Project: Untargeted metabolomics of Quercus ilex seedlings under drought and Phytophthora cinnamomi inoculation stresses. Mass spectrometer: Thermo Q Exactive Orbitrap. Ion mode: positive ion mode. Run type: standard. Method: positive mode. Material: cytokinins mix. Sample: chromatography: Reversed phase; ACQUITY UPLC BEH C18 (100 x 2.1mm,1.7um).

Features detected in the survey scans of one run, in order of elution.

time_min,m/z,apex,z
7.53,157.122,3.5e5,-
7.53,157.049,2.6e5,-
7.54,251.125,8.0e5,-
7.54,159.016,3.8e5,-
7.54,163.111,3.6e5,-
7.54,109.065,2.2e5,-
7.54,229.143,2.1e5,-
7.56,167.049,3.5e5,-
7.56,171.992,2.3e5,-
7.56,295.151,1.9e5,-
7.56,369.152,1.6e5,-
7.56,154.047,1.2e5,-
7.56,354.866,1.1e5,-
7.56,253.177,1.1e5,-
7.57,142.991,2.1e5,-
7.57,128.070,1.7e5,-
7.57,369.188,1.5e5,-
7.57,195.087,1.4e5,-
7.58,231.084,1.4e5,-
7.58,269.136,1.4e5,-
7.58,195.100,1.4e5,-
7.58,98.986,1.3e5,-
7.58,223.998,1.1e5,-
7.60,223.130,3.0e5,-
7.60,198.097,3.0e5,-
7.60,201.148,1.6e5,-
7.60,131.991,1.0e5,-
7.61,325.141,6.9e5,-
7.63,157.049,2.5e5,-
7.63,276.199,1.2e5,-
7.63,169.049,1.2e5,-
7.63,173.981,1.0e5,-
7.64,149.023,1.4e6,-
7.64,177.054,1.3e6,-
7.64,223.096,9.3e5,-
7.64,163.039,4.4e5,-
7.64,181.049,3.8e5,-
7.64,252.157,3.7e5,-
7.64,116.993,1.3e5,-
7.65,199.130,2.5e5,-
7.65,242.873,1.6e5,-
7.65,107.001,1.5e5,-
7.65,287.132,1.1e5,-
7.65,237.074,1.1e5,-
7.67,153.948,4.4e5,-
7.67,265.141,2.1e5,-
7.67,214.999,1.3e5,-
7.67,137.025,1.3e5,-
7.67,148.039,1.2e5,-
7.67,80.948,1.1e5,-
7.67,111.055,1.1e5,-
7.67,133.040,1.0e5,-
7.68,191.024,5.5e5,-
7.68,121.028,1.4e5,-
7.68,279.955,1.3e5,-
7.68,130.086,1.3e5,-
7.68,171.074,1.2e5,-
7.68,183.099,1.2e5,-
7.68,151.035,1.1e5,-
7.68,183.062,1.0e5,-
7.69,171.138,3.6e5,-
7.69,209.153,2.1e5,-
7.69,128.980,1.0e5,-
7.69,245.128,9.4e4,-
7.71,120.020,1.3e5,-
7.71,125.023,1.2e5,-
7.71,160.990,1.2e5,-
7.71,136.112,9.5e4,-
7.72,311.183,1.7e5,-
7.72,256.889,1.4e5,-
7.72,94.065,1.3e5,-
7.72,173.981,1.2e5,-
7.72,163.125,1.2e5,-
7.72,221.114,1.1e5,-
7.72,255.120,1.1e5,-
7.72,281.172,9.9e4,-
7.73,186.221,3.1e5,-
7.73,169.086,1.2e5,-
7.75,131.991,1.2e5,-
7.76,121.065,1.7e5,-
7.76,149.096,1.2e5,-
7.77,140.996,5.3e5,-
7.77,159.016,4.5e5,-
7.77,140.961,3.3e5,-
7.77,261.109,2.4e5,-
7.77,218.071,1.2e5,-
7.79,169.049,1.7e5,-
7.79,162.958,1.2e5,-
7.79,182.902,1.2e5,-
7.80,116.981,6.0e5,-
7.80,185.153,2.0e5,-
7.80,169.086,1.6e5,-
7.80,215.164,1.4e5,-
7.80,152.969,1.4e5,-
7.80,229.952,1.4e5,-
7.80,185.078,1.3e5,-
7.80,239.089,1.2e5,-
7.80,145.086,1.2e5,-
7.80,120.102,9.8e4,-
7.81,241.177,5.1e5,-
7.83,186.981,1.2e6,-
7.83,139.988,5.6e5,-
7.83,87.960,1.2e5,-
7.83,130.086,1.0e5,-
7.84,141.983,2.5e5,-
7.84,116.993,1.6e5,-
7.86,193.119,2.1e5,-
7.86,261.146,2.1e5,-
7.86,249.146,1.4e5,-
7.86,214.988,1.2e5,-
7.86,155.143,1.1e5,-
7.87,195.135,2.0e5,-
7.87,102.055,1.0e5,-
7.88,188.978,2.0e5,-
7.88,235.169,1.4e5,-
7.88,120.019,1.2e5,-
7.90,295.151,1.9e5,-
7.90,221.153,1.1e5,-
7.91,172.169,9.5e5,-
7.91,307.096,8.2e5,-
7.91,200.164,5.2e5,-
7.91,277.141,4.4e5,-
7.91,194.151,3.0e5,-
7.91,195.100,1.7e5,-
7.91,271.151,1.2e5,-
7.91,106.040,1.2e5,-
7.91,141.050,1.1e5,-
7.91,136.073,9.2e4,-
7.92,329.078,1.0e6,1
7.92,278.028,2.8e5,-
7.92,427.172,2.7e5,-
7.92,179.107,2.4e5,-
7.92,217.143,1.4e5,-
7.92,107.037,1.4e5,-
7.92,209.080,9.9e4,-
7.95,169.049,1.5e5,-
7.95,144.065,1.3e5,-
7.95,98.986,1.3e5,-
7.95,279.955,1.1e5,-
7.95,159.062,1.1e5,-
7.95,125.023,1.1e5,-
7.95,133.039,1.0e5,-
7.96,226.180,6.9e5,-
7.96,116.982,4.5e5,-
7.96,235.167,3.5e5,-
7.96,114.040,1.6e5,-
7.96,130.983,1.2e5,-
7.98,266.172,1.2e6,-
7.98,244.190,1.0e6,-
7.98,197.117,1.4e5,-
7.98,298.915,1.0e5,-
7.99,143.070,1.8e5,-
7.99,199.938,1.8e5,-
7.99,80.948,1.5e5,-
7.99,235.131,1.4e5,-
7.99,414.269,1.3e5,-
7.99,151.035,1.3e5,-
7.99,165.981,1.3e5,-
7.99,183.062,1.2e5,-
7.99,127.048,1.0e5,-
8.00,172.058,2.1e5,-
8.00,165.091,1.7e5,-
8.00,214.988,1.4e5,-
8.00,195.087,1.4e5,-
8.00,145.086,1.3e5,-
8.02,262.033,3.1e5,-
8.02,305.172,2.0e5,-
8.02,119.085,1.4e5,-
8.02,87.960,1.3e5,-
8.03,74.060,8.2e5,-
8.03,298.178,6.2e5,-
8.03,266.151,5.6e5,-
8.03,268.188,2.8e5,-
8.03,243.195,2.0e5,-
8.03,133.029,1.4e5,-
8.03,214.999,1.2e5,-
8.05,165.127,1.5e6,-
8.05,187.109,5.1e5,-
8.05,247.130,3.5e5,-
8.05,211.169,2.2e5,-
8.05,278.970,1.1e5,-
8.06,269.136,1.1e5,-
8.06,271.151,1.0e5,-
8.07,182.936,1.4e5,-
8.07,105.963,1.3e5,-
8.07,237.074,1.3e5,-
8.07,130.086,1.1e5,-
8.07,120.020,1.0e5,-
8.09,280.188,6.2e5,-
8.09,241.141,5.8e5,-
8.09,116.990,5.3e5,-
8.09,169.086,1.3e5,-
8.09,229.952,1.2e5,-
8.10,109.064,2.1e5,-
8.10,163.132,1.1e5,-
8.10,100.957,1.1e5,-
8.10,162.958,9.9e4,-
8.11,172.169,3.0e5,-
8.11,455.225,1.8e5,-
8.11,125.023,1.0e5,-
